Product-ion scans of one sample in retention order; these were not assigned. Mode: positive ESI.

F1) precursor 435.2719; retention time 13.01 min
strong (>30%): 112.9956 169.0202
medium (5-30%): 94.9882 113.0250 137.1263 149.0173 151.0095 176.9938 186.9246 313.1535

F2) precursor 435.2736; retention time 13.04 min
strong (>30%): 112.9963 169.0198
medium (5-30%): 95.8887 137.9960 149.0184 149.1309 163.1056 171.0228 186.9955 291.0208

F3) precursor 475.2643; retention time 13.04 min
strong (>30%): 307.0993 341.2927 381.2863 473.2640 475.2654
medium (5-30%): 134.9785 218.0677 251.0419 342.2997 363.1507

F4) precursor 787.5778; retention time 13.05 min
strong (>30%): 184.0676
medium (5-30%): 185.0712 605.5304
weak (<5%): 787.5770

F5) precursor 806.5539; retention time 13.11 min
strong (>30%): 184.0686
medium (5-30%): 124.9973 146.9787 185.0749 745.4708 806.5518

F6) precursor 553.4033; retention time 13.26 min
strong (>30%): 313.1893 314.1917 553.4024
medium (5-30%): 252.2783 263.2027 264.2731 265.2733 282.2822 300.2946 315.1862

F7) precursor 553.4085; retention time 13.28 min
strong (>30%): 313.1932 553.4110
medium (5-30%): 126.8266 263.2058 264.2764 265.2803 300.3013 314.1931 315.1897 551.3818

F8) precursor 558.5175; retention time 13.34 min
strong (>30%): 558.5238
medium (5-30%): 186.0971 197.1303 236.2463 264.2838 314.1969 316.2556 432.3829 538.5539 556.3833

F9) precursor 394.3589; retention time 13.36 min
strong (>30%): 394.3582
medium (5-30%): 134.1008 323.2709
weak (<5%): 173.0152 204.0110 227.0669 228.8978 229.0452 322.2627 322.3641

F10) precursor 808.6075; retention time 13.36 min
strong (>30%): 184.0780
medium (5-30%): 146.9843 185.0830 808.6070
weak (<5%): 125.0031

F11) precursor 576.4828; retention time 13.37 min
strong (>30%): 105.0039 291.2080 345.2186 531.4252
medium (5-30%): 123.0132 125.1361 273.1946 277.0396 292.2118 346.2306

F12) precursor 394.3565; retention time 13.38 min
strong (>30%): 394.3571
medium (5-30%): 134.0993
weak (<5%): 106.0668 135.1035 149.0228 322.2583 323.2681 324.2743

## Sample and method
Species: Homo sapiens
MS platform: maXis
Method: aqueous extract, maXis
Material: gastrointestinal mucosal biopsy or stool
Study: Human dataset
